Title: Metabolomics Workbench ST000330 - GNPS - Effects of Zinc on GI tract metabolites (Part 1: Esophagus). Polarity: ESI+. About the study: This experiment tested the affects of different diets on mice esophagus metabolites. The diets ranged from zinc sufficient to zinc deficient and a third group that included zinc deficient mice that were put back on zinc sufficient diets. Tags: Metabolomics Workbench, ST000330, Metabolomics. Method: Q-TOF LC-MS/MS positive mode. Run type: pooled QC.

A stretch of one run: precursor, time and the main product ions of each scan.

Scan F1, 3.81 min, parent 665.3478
peaks = [(46.9774,100),(149.0473,27),(220.1694,12),(249.0996,13),(337.6935,11),(338.0314,13),(465.4368,12),(566.5162,14),(593.8406,12),(609.3961,22)]

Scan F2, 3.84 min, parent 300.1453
peaks = [(55.0526,37),(59.0285,21),(89.0749,15),(93.0607,64),(93.1003,8),(104.0479,9),(106.0626,100),(137.0141,18),(147.0278,9),(165.1558,15)]

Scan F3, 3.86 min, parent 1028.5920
peaks = [(463.8388,1),(546.1398,1),(549.8829,2),(580.1746,2),(809.3398,2),(906.6106,3),(962.3439,2),(1013.8777,3),(1018.2360,2),(1028.5892,100)]

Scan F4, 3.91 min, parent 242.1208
peaks = [(58.0320,9),(62.9327,13),(76.9675,9),(93.0569,19),(106.0631,100),(106.1116,9),(144.0405,10),(160.8794,9),(223.2351,8),(226.9581,9)]

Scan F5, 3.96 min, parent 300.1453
peaks = [(54.0682,7),(66.9321,7),(67.0449,9),(80.0673,22),(89.0581,25),(90.9647,34),(93.0584,29),(106.0680,100),(106.1171,14),(187.8478,9)]

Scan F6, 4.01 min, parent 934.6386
peaks = [(471.2380,55),(527.3005,68),(563.2468,36),(581.2326,30),(619.2912,40),(637.2973,80),(675.3438,59),(693.3588,100),(731.4249,55),(749.4121,65)]

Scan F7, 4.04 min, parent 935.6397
peaks = [(43.9866,30),(103.0699,60),(226.9433,35),(415.1656,55),(416.1891,50),(471.2388,26),(472.2630,27),(749.4139,100),(775.3871,34),(831.4903,26)]

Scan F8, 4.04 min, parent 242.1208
peaks = [(93.0609,30),(106.0647,100),(119.1344,5),(132.9479,10),(141.9456,6),(150.0327,6),(168.0329,7),(198.0761,10),(204.1859,5),(224.0769,5)]

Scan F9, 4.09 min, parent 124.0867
peaks = [(40.9766,21),(42.0371,100),(64.9715,23),(65.0165,20),(110.8933,21)]

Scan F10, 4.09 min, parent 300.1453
peaks = [(58.0333,17),(63.0513,11),(105.0508,50),(106.0631,100),(147.0252,12),(168.0473,30),(198.9831,12),(206.1229,16),(222.9267,28),(282.1389,17)]

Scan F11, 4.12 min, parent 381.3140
peaks = [(95.0820,6),(105.0671,7),(128.0649,15),(145.0975,10),(155.0839,36),(155.1393,5),(157.0951,5),(158.0705,26),(173.0952,100),(227.1478,5)]

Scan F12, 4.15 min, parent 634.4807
peaks = [(86.0907,10),(86.1191,7),(104.1072,79),(105.1047,6),(124.9968,10),(184.0728,100),(616.4647,9),(634.4844,97)]

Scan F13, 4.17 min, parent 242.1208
peaks = [(66.0415,6),(78.0306,6),(78.9827,29),(79.0120,9),(106.0655,100),(132.0231,7),(215.8122,6),(236.0386,6)]

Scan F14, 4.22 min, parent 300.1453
peaks = [(45.0363,34),(87.0820,7),(93.0559,29),(106.0650,100),(108.0747,17),(121.1011,25),(143.1608,7),(257.1636,12),(262.3167,22),(300.1433,49)]

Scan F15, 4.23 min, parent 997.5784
peaks = [(258.2509,10),(336.7432,7),(379.1760,6),(571.3380,6),(737.8036,6),(895.5634,13),(913.4739,9),(983.9224,7),(993.4957,6),(997.5828,100)]

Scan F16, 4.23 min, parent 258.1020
peaks = [(77.9074,9),(86.9652,16),(86.9834,15),(106.0672,100),(106.1176,15),(148.0627,9),(148.1478,9),(186.0523,14),(222.0874,36),(222.1698,9)]

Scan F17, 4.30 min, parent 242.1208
peaks = [(51.0226,25),(66.0509,20),(85.8635,25),(91.9288,9),(106.0656,100),(106.1163,19),(119.0409,13),(132.0332,16),(166.0279,23),(191.0771,30)]

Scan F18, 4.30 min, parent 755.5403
peaks = [(45.0313,16),(115.9096,7),(184.0756,100),(184.1485,8),(185.0707,29),(311.9003,8),(390.3395,7),(615.4784,22),(696.5043,7),(720.2927,7)]

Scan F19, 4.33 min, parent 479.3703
peaks = [(71.0820,13),(148.1368,7),(176.7814,7),(193.7665,7),(317.6647,7),(396.4252,7),(430.3459,10),(439.9198,7),(440.8842,7),(479.3702,100)]

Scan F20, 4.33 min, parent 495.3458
peaks = [(80.9505,62),(126.0085,18),(190.9316,21),(220.2755,18),(257.0411,100),(269.1234,16),(301.1295,20),(310.3098,27),(453.7741,18),(466.3286,18)]

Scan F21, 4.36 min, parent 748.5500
peaks = [(86.1033,5),(184.0736,100),(184.1193,17),(748.5460,23)]

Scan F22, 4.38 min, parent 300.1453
peaks = [(45.0346,42),(87.0616,56),(90.9659,25),(92.0500,25),(93.0562,37),(106.0655,100),(168.0451,41),(197.0936,29),(208.0540,18),(240.1427,55)]

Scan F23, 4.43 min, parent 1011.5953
peaks = [(137.0664,6),(354.6750,3),(400.0492,3),(493.5726,3),(919.5350,3),(934.1895,3),(977.2529,3),(1001.9869,3),(1003.3879,3),(1011.5869,100)]

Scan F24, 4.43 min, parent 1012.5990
peaks = [(92.8730,2),(160.9963,5),(199.8941,2),(335.8369,2),(381.2185,2),(385.9285,2),(393.8913,2),(424.4266,3),(522.4795,2),(1012.6028,100)]

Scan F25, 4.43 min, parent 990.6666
peaks = [(119.0460,15),(362.0110,49),(471.2001,93),(583.3373,47),(637.2476,100),(637.3099,29),(639.3760,42),(693.3303,52),(749.3753,47),(786.7087,19)]

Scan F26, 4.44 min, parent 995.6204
peaks = [(208.9912,14),(274.9039,9),(324.8964,7),(393.1202,7),(425.7234,6),(589.8049,7),(641.7460,6),(681.3818,8),(835.6829,6),(995.6243,100)]

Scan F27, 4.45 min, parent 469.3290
peaks = [(50.0185,24),(154.0540,16),(180.0107,12),(189.0143,40),(189.1014,19),(219.9603,12),(322.8702,13),(354.8048,12),(412.0393,13),(469.3283,100)]

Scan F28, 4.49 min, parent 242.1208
peaks = [(90.0440,6),(93.0509,28),(93.1020,7),(106.0663,100),(106.1185,6),(127.9960,6),(148.0112,8),(148.0509,6),(171.0238,6),(198.0869,13)]

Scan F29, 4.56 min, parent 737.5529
peaks = [(184.0722,100),(184.1329,10),(184.1653,4),(185.0744,19),(737.5569,25)]

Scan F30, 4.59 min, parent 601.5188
peaks = [(45.0359,11),(69.0706,25),(79.0512,25),(79.0759,16),(81.0757,11),(147.1186,13),(177.1609,17),(263.2412,17),(521.2939,12),(601.5172,100)]

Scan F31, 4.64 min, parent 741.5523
peaks = [(86.0962,11),(104.1171,2),(146.9752,3),(558.4867,38),(558.6218,3),(559.4979,5),(682.4808,58),(682.7067,2),(683.4843,6),(741.5503,100)]

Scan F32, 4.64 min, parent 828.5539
peaks = [(79.0481,9),(86.0995,18),(146.9723,8),(263.2347,6),(623.4696,5),(645.4826,49),(646.4941,8),(769.4756,48),(770.4756,8),(828.5544,100)]

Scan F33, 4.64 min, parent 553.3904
peaks = [(60.9438,16),(156.8466,28),(209.1491,14),(313.1835,100),(333.0439,14),(353.4323,31),(427.3249,14),(428.0031,25),(465.1472,26),(553.3912,50)]

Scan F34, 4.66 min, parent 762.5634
peaks = [(184.0742,100),(184.1151,12),(184.1905,6),(184.9715,6),(288.8400,7),(339.2919,9),(370.0386,7),(498.3069,6),(536.2651,6),(762.5706,32)]

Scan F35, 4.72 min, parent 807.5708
peaks = [(86.0929,4),(124.9995,10),(184.0728,100),(184.1456,6),(185.0713,8),(185.0999,4),(347.2129,8),(410.9414,17),(807.5768,50)]

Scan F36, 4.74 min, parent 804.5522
peaks = [(57.0345,2),(86.0955,11),(93.0672,2),(146.9809,17),(320.2530,2),(621.4840,31),(745.4778,41),(745.6362,3),(746.5011,4),(804.5569,100)]

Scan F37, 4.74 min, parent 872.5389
peaks = [(502.3203,7),(621.4899,19),(745.4774,26),(804.3934,7),(804.5476,100),(804.6873,11),(804.7887,4),(805.5540,8)]

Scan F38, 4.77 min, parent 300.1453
peaks = [(46.0376,24),(56.9228,10),(80.0505,25),(93.0642,100),(93.1171,10),(105.9647,12),(106.0627,86),(139.0994,10),(199.1531,10),(282.1869,9)]

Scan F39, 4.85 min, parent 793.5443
peaks = [(86.0960,12),(542.4901,19),(666.4808,28),(667.4810,4),(725.5544,100),(726.5659,11)]

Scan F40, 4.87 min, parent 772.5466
peaks = [(59.0620,8),(86.0972,6),(146.9790,9),(478.3293,7),(536.6631,5),(589.4833,27),(702.7953,7),(713.4639,35),(714.4869,15),(772.5452,100)]

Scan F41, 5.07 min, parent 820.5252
peaks = [(86.0937,23),(128.1328,6),(162.9525,18),(353.2057,10),(605.4597,5),(608.9119,6),(637.4561,7),(761.4511,88),(761.6043,7),(820.5242,100)]

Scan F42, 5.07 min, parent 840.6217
peaks = [(60.0814,6),(161.9451,5),(184.0727,100),(222.1723,5),(782.5784,87),(782.7447,8),(783.5652,6),(784.5306,11),(785.9149,11),(840.6210,12)]

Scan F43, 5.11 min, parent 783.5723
peaks = [(184.0741,100),(185.0755,16),(554.1597,5),(783.5750,34)]

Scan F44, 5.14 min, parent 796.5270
peaks = [(86.0987,12),(162.9549,16),(184.0717,34),(327.0528,10),(469.6717,8),(596.6816,6),(737.4606,62),(737.6219,6),(738.4587,6),(796.5263,100)]

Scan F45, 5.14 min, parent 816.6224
peaks = [(184.0747,100),(220.9154,6),(520.3397,5),(575.4843,5),(581.5582,7),(744.2750,6),(758.5699,92),(759.5701,15),(770.5112,5),(771.5031,5)]

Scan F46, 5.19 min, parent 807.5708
peaks = [(86.0983,6),(146.9794,24),(184.0713,24),(623.4906,7),(624.5065,33),(739.5703,7),(747.4803,6),(748.4942,33),(748.6053,5),(807.5681,100)]

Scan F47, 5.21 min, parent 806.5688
peaks = [(86.0950,9),(146.9790,6),(465.2544,3),(601.5142,7),(623.5043,27),(623.6138,3),(747.4945,27),(748.5074,4),(748.7133,2),(806.5677,100)]

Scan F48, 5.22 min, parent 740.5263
peaks = [(203.1865,4),(239.2327,5),(313.2747,37),(367.2900,7),(557.4998,5),(599.5037,100),(600.5329,5),(681.4930,12)]

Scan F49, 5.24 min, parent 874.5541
peaks = [(86.1003,4),(107.0819,6),(603.5437,5),(623.4843,9),(747.4788,18),(806.5683,100),(807.5859,13),(869.5132,4),(874.5433,8)]

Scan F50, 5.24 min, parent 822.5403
peaks = [(43.0531,7),(86.1069,8),(162.9524,37),(163.0174,7),(665.4283,8),(754.5662,12),(763.4690,34),(764.5814,8),(780.5728,7),(822.5418,100)]

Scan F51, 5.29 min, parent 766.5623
peaks = [(124.9986,6),(184.0728,100),(339.2927,9),(625.5172,22),(766.5715,22)]

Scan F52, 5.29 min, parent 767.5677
peaks = [(184.0718,100),(185.0779,5),(339.2919,4),(626.5231,17),(767.5751,22)]

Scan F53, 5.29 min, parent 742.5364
peaks = [(46.9846,19),(86.0953,76),(146.9813,61),(326.8949,19),(337.3010,18),(482.2369,16),(560.4830,30),(683.4645,38),(685.8755,26),(742.5378,100)]

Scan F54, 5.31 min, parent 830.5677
peaks = [(91.9805,11),(199.2553,11),(291.0408,14),(436.2642,9),(464.1972,11),(464.2463,10),(647.5375,14),(771.5061,40),(772.5766,25),(830.5591,100)]

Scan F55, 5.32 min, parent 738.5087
peaks = [(164.0136,88),(184.0699,27),(253.9276,9),(320.9018,12),(509.4318,10),(575.4938,15),(579.9814,9),(597.4762,27),(695.4659,11),(738.5089,100)]

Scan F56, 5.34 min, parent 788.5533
peaks = [(86.0973,19),(583.5284,8),(603.5278,38),(604.5181,6),(605.4765,28),(647.5014,7),(729.4787,45),(730.4765,8),(748.5282,6),(788.5550,100)]

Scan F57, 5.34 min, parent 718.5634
peaks = [(67.0549,13),(83.0899,10),(86.0971,9),(184.0719,100),(184.1485,5),(184.1816,5),(185.0782,10),(576.5067,9),(577.5147,26)]

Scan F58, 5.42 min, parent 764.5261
peaks = [(67.0511,15),(69.0708,9),(164.0094,22),(184.0685,5),(581.4766,8),(623.4929,36),(705.4757,17),(711.8694,5),(721.4765,50),(764.5325,100)]

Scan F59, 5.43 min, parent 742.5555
peaks = [(184.0720,100),(601.5218,81),(602.5372,5)]

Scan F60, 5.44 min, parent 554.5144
peaks = [(252.2644,25),(264.2683,100),(265.2589,11),(282.2791,21),(518.4868,14)]

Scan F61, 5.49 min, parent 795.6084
peaks = [(184.0722,100),(185.0733,10),(612.4856,6),(736.4833,4),(795.6049,25)]

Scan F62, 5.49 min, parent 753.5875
peaks = [(86.0967,8),(570.5195,38),(694.5137,96),(695.5163,7),(753.5894,100)]

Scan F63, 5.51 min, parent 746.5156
peaks = [(86.0929,7),(105.0663,6),(164.0077,11),(184.0734,84),(279.2630,6),(463.2227,8),(605.4965,31),(703.4684,40),(704.4727,12),(746.5105,100)]

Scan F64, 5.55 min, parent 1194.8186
peaks = [(563.2270,16),(619.2820,12),(675.3546,13),(729.2877,20),(731.4095,19),(785.3546,23),(841.4152,27),(897.4728,14),(953.5325,4),(1194.8152,100)]

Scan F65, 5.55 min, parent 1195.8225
peaks = [(563.2250,16),(619.2803,11),(675.3552,11),(729.2865,15),(730.2932,8),(731.4037,21),(785.3535,17),(786.3511,10),(841.4087,14),(1195.8190,100)]

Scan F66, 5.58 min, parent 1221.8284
peaks = [(45.0458,100),(101.0214,6),(291.9698,8),(321.0361,10),(408.0962,12),(421.5028,6),(441.0689,23),(606.1087,13),(753.5273,12),(895.1578,13)]

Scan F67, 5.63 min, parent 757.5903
peaks = [(146.9821,6),(184.0727,100),(466.8253,5),(533.3026,5),(698.4801,15)]

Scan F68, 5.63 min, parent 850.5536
peaks = [(146.9789,10),(599.5092,7),(723.4863,23),(723.5581,4),(782.5658,100),(783.5722,15)]

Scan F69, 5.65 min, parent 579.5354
peaks = [(43.0559,11),(55.0529,10),(57.0706,32),(71.0837,33),(83.0858,22),(85.1025,23),(95.0869,9),(109.1023,12),(253.2541,21),(579.5322,100)]

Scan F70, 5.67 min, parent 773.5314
peaks = [(195.0037,100),(309.7629,4),(327.2849,4),(503.2557,4),(579.5293,21),(773.5330,56)]

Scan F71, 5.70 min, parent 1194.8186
peaks = [(313.9221,18),(563.2109,14),(619.2837,14),(675.3412,14),(676.3393,12),(729.2729,19),(785.3852,11),(841.4200,23),(897.4629,12),(1194.8115,100)]

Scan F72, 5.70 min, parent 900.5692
peaks = [(649.5144,9),(650.5225,6),(773.4997,14),(832.5817,100),(833.5876,6),(836.1339,5),(900.5717,11)]

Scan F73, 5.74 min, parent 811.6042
peaks = [(184.0732,100),(185.0763,15),(811.6021,46)]

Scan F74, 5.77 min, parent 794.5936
peaks = [(44.0465,8),(184.0728,100),(554.3502,4),(653.5450,49),(654.3365,4),(794.6024,18)]

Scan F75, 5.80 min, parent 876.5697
peaks = [(277.0116,7),(332.0406,5),(749.5082,12),(808.5798,100),(809.5875,14)]

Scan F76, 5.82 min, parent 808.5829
peaks = [(146.9797,28),(184.0674,4),(603.5222,3),(625.5131,25),(626.5057,4),(627.3803,4),(749.5089,25),(749.6086,4),(750.5175,11),(808.5833,100)]

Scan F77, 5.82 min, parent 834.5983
peaks = [(146.9776,9),(527.7980,3),(549.7501,3),(629.5552,3),(651.5187,15),(652.5133,3),(747.4922,5),(775.5272,31),(776.4943,3),(834.6021,100)]

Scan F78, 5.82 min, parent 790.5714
peaks = [(87.1025,17),(121.0961,14),(184.0694,20),(186.0745,24),(186.1084,17),(339.2981,16),(341.2987,13),(605.5449,100),(606.5502,14),(649.5165,29)]

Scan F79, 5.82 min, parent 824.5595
peaks = [(162.9575,45),(184.0767,40),(252.2869,8),(336.1546,8),(615.8210,11),(641.4796,10),(756.5385,8),(765.4881,57),(766.4763,10),(824.5497,100)]

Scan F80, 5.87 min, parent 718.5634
peaks = [(44.0489,4),(184.0725,100),(577.5231,50)]

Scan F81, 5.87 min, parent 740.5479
peaks = [(95.0795,9),(109.1040,8),(121.1035,25),(146.9845,18),(164.0066,15),(269.2218,11),(599.4808,9),(681.4737,56),(697.4807,10),(740.5532,100)]

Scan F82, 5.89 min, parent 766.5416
peaks = [(81.0683,22),(81.0858,10),(146.9803,24),(164.0074,41),(164.0396,14),(403.1335,10),(625.4982,12),(707.5093,27),(723.4905,29),(766.5524,100)]

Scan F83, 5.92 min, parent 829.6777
peaks = [(86.0928,6),(118.0335,5),(135.8283,5),(184.0713,100),(184.1747,5),(304.3179,5),(323.0696,5),(334.2671,5),(628.5312,10),(673.1089,8)]

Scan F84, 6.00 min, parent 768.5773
peaks = [(69.0651,8),(83.0825,6),(146.9797,18),(259.2489,6),(473.2111,44),(556.5653,7),(563.5465,6),(627.5180,28),(709.5160,51),(768.5859,100)]

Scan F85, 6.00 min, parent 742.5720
peaks = [(114.0912,15),(146.9856,13),(494.1842,11),(537.5409,14),(559.5369,19),(639.3096,13),(683.5063,100),(684.5484,12),(706.6409,18),(742.5679,96)]

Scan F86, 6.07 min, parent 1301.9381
peaks = [(105.9471,10),(406.8433,4),(639.4935,96),(639.7097,5),(639.8982,4),(640.4953,11),(685.4332,100),(686.4356,9)]

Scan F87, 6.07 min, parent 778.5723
peaks = [(44.0483,27),(83.0875,60),(105.0641,13),(285.1789,30),(316.2909,14),(389.3025,100),(390.2752,32),(390.3387,11),(606.5528,12),(637.5526,42)]

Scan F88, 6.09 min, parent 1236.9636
peaks = [(574.5168,100),(575.4984,10),(685.4377,83),(685.5453,10),(686.4457,9)]

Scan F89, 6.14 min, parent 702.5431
peaks = [(83.0805,7),(95.0841,10),(109.0607,7),(292.2973,7),(311.2596,6),(313.2789,12),(339.2886,100),(364.2574,34),(390.2799,8),(561.5281,11)]

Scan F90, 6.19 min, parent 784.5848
peaks = [(57.0717,6),(86.0970,5),(146.9847,19),(184.0725,11),(579.5353,15),(601.5148,27),(602.5106,5),(725.5159,50),(725.5942,10),(784.5784,100)]

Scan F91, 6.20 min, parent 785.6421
peaks = [(86.0971,9),(124.9966,7),(146.9814,15),(184.0714,100),(602.5112,8),(726.5125,15)]

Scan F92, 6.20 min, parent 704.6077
peaks = [(71.0916,5),(111.1155,4),(127.1423,9),(282.2856,5),(340.2929,5),(341.2888,4),(358.1130,4),(563.5325,32),(577.1199,4),(704.6176,100)]

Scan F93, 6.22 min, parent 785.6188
peaks = [(86.0984,4),(146.9832,11),(184.0718,100),(602.5145,11),(726.5019,23)]

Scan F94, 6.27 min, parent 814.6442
peaks = [(184.0715,100),(185.0745,10),(814.6328,28)]

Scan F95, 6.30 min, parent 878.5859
peaks = [(146.9769,10),(147.0010,9),(359.1566,5),(627.5342,8),(751.5148,23),(752.5298,4),(810.5971,100),(810.7491,5),(810.8486,4),(811.6058,26)]

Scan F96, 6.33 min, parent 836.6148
peaks = [(93.0690,7),(146.9999,10),(368.7118,6),(509.2299,6),(631.5565,9),(653.5424,19),(772.3804,8),(777.5243,45),(777.6121,9),(836.6101,100)]

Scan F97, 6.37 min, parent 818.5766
peaks = [(164.0079,33),(247.9519,10),(505.2388,16),(633.5729,100),(634.6050,13),(655.5450,27),(677.5446,11),(678.5518,15),(776.0198,26),(818.5817,77)]

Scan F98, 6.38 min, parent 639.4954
peaks = [(78.9853,3),(145.1598,3),(227.9379,12),(258.0811,3),(295.1442,12),(295.2010,4),(405.7789,3),(504.5559,3),(627.7494,3),(639.4946,100)]

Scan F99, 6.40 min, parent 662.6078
peaks = [(60.0432,65),(61.0515,16),(235.2510,16),(262.2533,32),(263.2341,30),(280.2618,76),(298.2619,16),(378.3731,20),(424.3784,100),(644.5844,16)]

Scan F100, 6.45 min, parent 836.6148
peaks = [(86.0969,20),(86.9426,6),(138.8325,9),(146.9832,30),(653.5635,25),(654.5328,9),(745.4135,6),(777.5347,27),(777.6290,8),(836.6219,100)]
